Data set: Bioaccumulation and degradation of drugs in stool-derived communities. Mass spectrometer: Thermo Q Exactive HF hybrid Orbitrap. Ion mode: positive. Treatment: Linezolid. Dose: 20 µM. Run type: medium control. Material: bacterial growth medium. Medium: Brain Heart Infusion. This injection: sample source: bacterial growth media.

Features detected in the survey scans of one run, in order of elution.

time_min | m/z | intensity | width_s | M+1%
2.70 | 174.0877 | 3.3e5 | 2 | -
2.71 | 755.3939 | 3.8e6 | 2 | 44
2.71 | 315.1663 | 3.5e6 | 3 | 16
2.71 | 214.1188 | 2.3e6 | 2 | -
2.71 | 84.0448 | 1.8e6 | 2 | -
2.71 | 333.1769 | 1.5e6 | 7 | -
2.71 | 278.1168 | 1.4e6 | 2 | -
2.71 | 121.0627 | 1.3e6 | 2 | -
2.71 | 635.2849 | 1.1e6 | 4 | 38
2.71 | 646.3416 | 1.0e6 | 2 | -
2.71 | 328.1981 | 1.0e6 | 2 | -
2.71 | 892.4460 | 1.0e6 | 2 | 54
2.71 | 377.2033 | 8.0e5 | 6 | -
2.71 | 460.2402 | 7.6e5 | 3 | -
2.71 | 529.2982 | 7.2e5 | 3 | -
2.71 | 244.1656 | 7.0e5 | 2 | -
2.71 | 419.2138 | 6.9e5 | 8 | -
2.71 | 206.1025 | 6.6e5 | 2 | -
2.71 | 419.2432 | 6.4e5 | 3 | -
2.71 | 671.3506 | 6.3e5 | 2 | -
2.71 | 385.2082 | 6.3e5 | 3 | -
2.71 | 432.2458 | 5.7e5 | 5 | -
2.71 | 251.1141 | 5.6e5 | 2 | -
2.71 | 270.1579 | 5.2e5 | 4 | -
2.71 | 336.1796 | 5.0e5 | 2 | -
2.71 | 503.2827 | 4.8e5 | 2 | -
2.71 | 148.0605 | 4.7e5 | 3 | -
2.71 | 458.3091 | 4.3e5 | 12 | -
2.71 | 557.2934 | 4.2e5 | 5 | -
2.71 | 210.0433 | 4.2e5 | 4 | -
2.71 | 616.3309 | 3.8e5 | 2 | -
2.71 | 369.1761 | 3.7e5 | 3 | -
2.71 | 70.0352 | 3.6e5 | 2 | -
2.71 | 126.0551 | 3.3e5 | 4 | -
2.71 | 466.2276 | 3.8e6 | 3 | 25
2.71 | 456.3184 | 2.4e6 | 4 | 23
2.71 | 311.1240 | 1.6e6 | 2 | -
2.71 | 381.1871 | 1.5e6 | 3 | -
2.71 | 373.2560 | 1.1e6 | 2 | -
2.71 | 879.4576 | 9.2e5 | 2 | -
2.71 | 506.2340 | 7.5e5 | 4 | -
2.71 | 143.0817 | 5.3e5 | 2 | -
2.71 | 775.3979 | 4.9e5 | 2 | -
2.71 | 259.1408 | 4.7e5 | 2 | -
2.71 | 777.3750 | 3.9e5 | 2 | -
2.71 | 478.2504 | 3.8e5 | 2 | -
2.71 | 399.2238 | 3.7e5 | 2 | -
2.71 | 98.0604 | 3.7e5 | 3 | -
2.72 | 348.1769 | 3.7e6 | 4 | 16
2.72 | 184.0718 | 3.0e6 | 2 | -
2.72 | 337.1609 | 1.2e6 | 3 | -
2.72 | 288.1556 | 9.6e5 | 3 | -
2.72 | 545.2366 | 8.8e5 | 2 | -
2.72 | 170.1653 | 8.3e5 | 2 | -
2.72 | 513.3398 | 8.1e5 | 3 | -
2.72 | 297.1084 | 6.9e5 | 2 | -
2.72 | 296.1242 | 6.8e5 | 2 | -
2.72 | 409.2194 | 6.8e5 | 2 | -
2.72 | 260.1244 | 6.6e5 | 2 | -
2.72 | 227.1392 | 5.4e5 | 4 | -
2.72 | 272.1245 | 4.9e5 | 2 | -
2.72 | 393.1783 | 4.6e5 | 2 | -
2.72 | 451.2659 | 4.5e5 | 6 | -
2.72 | 593.3126 | 4.1e5 | 2 | -
2.72 | 461.2240 | 4.0e5 | 2 | -
2.72 | 489.2676 | 3.5e5 | 3 | -
2.72 | 149.0235 | 3.5e5 | 4 | -
2.72 | 344.2011 | 3.3e5 | 3 | -
2.72 | 111.0598 | 3.2e5 | 2 | -
2.73 | 304.1505 | 4.2e6 | 3 | 12
2.73 | 571.3088 | 2.5e6 | 2 | 31
2.73 | 488.2880 | 1.7e6 | 3 | 29
2.73 | 134.0813 | 1.6e6 | 2 | -
2.73 | 95.0608 | 1.6e6 | 2 | -
2.73 | 422.2138 | 1.5e6 | 3 | 19
2.73 | 662.3260 | 1.5e6 | 5 | 41
2.73 | 359.1928 | 1.5e6 | 3 | -
2.73 | 458.2248 | 1.3e6 | 3 | -
2.73 | 421.2562 | 9.4e5 | 2 | -
2.73 | 327.1665 | 9.2e5 | 7 | -
2.73 | 515.2833 | 7.3e5 | 7 | -
2.73 | 413.2033 | 6.8e5 | 2 | -
2.73 | 835.4181 | 5.6e5 | 2 | -
2.73 | 438.2353 | 5.1e5 | 2 | -
2.73 | 472.2045 | 4.6e5 | 3 | -
2.73 | 274.1517 | 4.2e5 | 6 | -
2.73 | 148.0429 | 4.0e5 | 3 | -
2.73 | 263.1506 | 4.0e5 | 2 | -
2.73 | 278.1236 | 3.8e5 | 2 | -
2.73 | 382.1610 | 3.8e5 | 5 | -
2.73 | 193.0645 | 3.7e5 | 2 | -
2.73 | 430.2300 | 4.0e6 | 3 | 25
2.73 | 390.1872 | 3.8e6 | 2 | -
2.73 | 244.6472 | 3.1e6 | 2 | 26
2.73 | 528.2663 | 2.0e6 | 4 | 41
2.73 | 450.2562 | 1.4e6 | 3 | -
2.73 | 516.2668 | 1.1e6 | 4 | -
2.73 | 868.4051 | 1.1e6 | 2 | 36
2.73 | 559.3275 | 1.0e6 | 5 | -
2.73 | 391.2347 | 9.0e5 | 8 | -
2.73 | 284.1971 | 8.9e5 | 2 | -
2.73 | 471.2567 | 8.7e5 | 4 | -
2.73 | 282.1815 | 8.5e5 | 2 | -
2.73 | 377.1753 | 7.7e5 | 2 | -
2.73 | 354.2138 | 5.2e5 | 2 | -
2.73 | 182.9853 | 4.8e5 | 19 | -
2.73 | 239.1140 | 4.0e5 | 6 | -
2.73 | 204.0979 | 3.5e5 | 2 | -
2.74 | 357.1771 | 3.4e6 | 2 | 13
2.74 | 91.5522 | 2.4e6 | 2 | -
2.74 | 212.1759 | 1.9e6 | 2 | -
2.74 | 91.5540 | 1.6e6 | 2 | -
2.74 | 362.1924 | 1.5e6 | 9 | -
2.74 | 251.1504 | 1.3e6 | 3 | -
2.74 | 478.2302 | 1.1e6 | 3 | 26
2.74 | 393.2499 | 8.2e5 | 3 | -
2.74 | 387.1513 | 7.1e5 | 2 | -
2.74 | 338.1352 | 6.4e5 | 2 | -
2.74 | 234.1240 | 5.1e5 | 2 | -
2.74 | 224.1130 | 4.7e5 | 4 | -
2.74 | 269.1246 | 4.6e5 | 5 | -
2.74 | 567.2753 | 4.6e5 | 2 | -
2.74 | 235.1191 | 4.5e5 | 15 | -
2.74 | 406.1822 | 4.4e5 | 2 | -
2.74 | 91.8031 | 4.1e5 | 2 | -
2.74 | 225.1236 | 3.3e5 | 2 | -
2.75 | 310.1400 | 2.9e6 | 2 | -
2.75 | 110.0716 | 1.9e6 | 3 | -
2.75 | 157.0973 | 1.9e6 | 3 | -
2.75 | 595.3203 | 1.5e6 | 2 | -
2.75 | 129.1025 | 1.3e6 | 3 | -
2.75 | 275.1352 | 1.2e6 | 2 | -
2.75 | 316.1506 | 1.2e6 | 3 | -
2.75 | 295.2495 | 8.5e5 | 2 | -
2.75 | 386.2036 | 8.2e5 | 3 | -
2.75 | 430.3028 | 8.1e5 | 10 | -
2.75 | 284.1221 | 7.7e5 | 2 | -
2.75 | 64.7019 | 7.5e5 | 2 | -
2.75 | 490.2511 | 6.7e5 | 3 | -
2.75 | 496.7618 | 6.1e5 | 2 | -
2.75 | 322.1434 | 5.9e5 | 2 | -
2.75 | 288.1667 | 5.6e5 | 3 | -
2.75 | 223.1556 | 4.9e5 | 3 | -
2.75 | 302.1457 | 4.9e5 | 3 | -
2.75 | 291.6661 | 4.7e5 | 2 | -
2.75 | 64.7030 | 4.0e5 | 2 | -
2.75 | 145.5788 | 3.8e5 | 2 | -
2.75 | 114.1029 | 3.7e5 | 2 | -
2.75 | 388.1955 | 3.7e5 | 2 | -
2.75 | 352.1983 | 3.4e5 | 2 | -
2.75 | 359.2654 | 3.8e6 | 6 | -
2.75 | 231.1108 | 1.8e6 | 2 | -
2.75 | 416.2869 | 1.5e6 | 5 | 21
2.75 | 543.2775 | 1.4e6 | 2 | -
2.75 | 263.1140 | 1.3e6 | 2 | -
2.75 | 361.2086 | 1.1e6 | 10 | -
2.75 | 375.2392 | 1.0e6 | 2 | -
2.75 | 562.2729 | 9.8e5 | 3 | -
2.75 | 659.3364 | 9.2e5 | 2 | -
2.75 | 328.1979 | 9.0e5 | 2 | -
2.75 | 279.1451 | 6.9e5 | 2 | -
2.75 | 265.1298 | 6.3e5 | 3 | -
2.75 | 474.3291 | 5.0e5 | 3 | -
2.75 | 674.2997 | 4.9e5 | 2 | -
2.75 | 363.1873 | 4.8e5 | 4 | -
2.75 | 638.4240 | 4.6e5 | 4 | -
2.75 | 240.1708 | 4.5e5 | 2 | -
2.75 | 447.2088 | 4.3e5 | 7 | -
2.75 | 319.7157 | 4.2e5 | 3 | -
2.75 | 502.3234 | 3.9e5 | 4 | -
2.76 | 336.2283 | 4.5e6 | 2 | 20
2.76 | 374.6889 | 3.9e6 | 2 | -
2.76 | 437.2511 | 3.3e6 | 5 | 30
2.76 | 345.2499 | 3.2e6 | 2 | 17
2.76 | 375.1881 | 3.1e6 | 5 | -
2.76 | 360.1502 | 2.6e6 | 2 | -
2.76 | 573.3148 | 2.3e6 | 3 | 35
2.76 | 422.2499 | 2.1e6 | 2 | -
2.76 | 357.2498 | 1.7e6 | 5 | -
2.76 | 687.3331 | 1.4e6 | 2 | 48
2.76 | 254.6479 | 8.0e5 | 2 | -
2.76 | 326.1347 | 5.0e5 | 3 | -
2.76 | 761.3824 | 5.0e5 | 2 | -
2.76 | 274.1764 | 4.8e5 | 2 | -
2.76 | 457.2416 | 4.2e5 | 3 | -
2.76 | 661.2862 | 4.2e5 | 2 | -
2.76 | 587.3032 | 3.3e5 | 3 | -
2.77 | 465.1654 | 4.5e6 | 2 | 21
2.77 | 142.0976 | 3.5e6 | 2 | -
2.77 | 253.0934 | 2.8e6 | 2 | -
2.77 | 368.2298 | 2.8e6 | 2 | -
2.77 | 233.1498 | 1.8e6 | 2 | -
2.77 | 304.1614 | 1.5e6 | 2 | -
2.77 | 557.3662 | 1.5e6 | 3 | 34
2.77 | 357.1884 | 1.4e6 | 3 | -
2.77 | 287.1172 | 1.2e6 | 2 | -
2.77 | 446.2248 | 1.2e6 | 2 | -
2.77 | 179.1285 | 9.3e5 | 4 | -
2.77 | 385.2561 | 8.8e5 | 7 | -
2.77 | 193.1317 | 8.1e5 | 4 | -
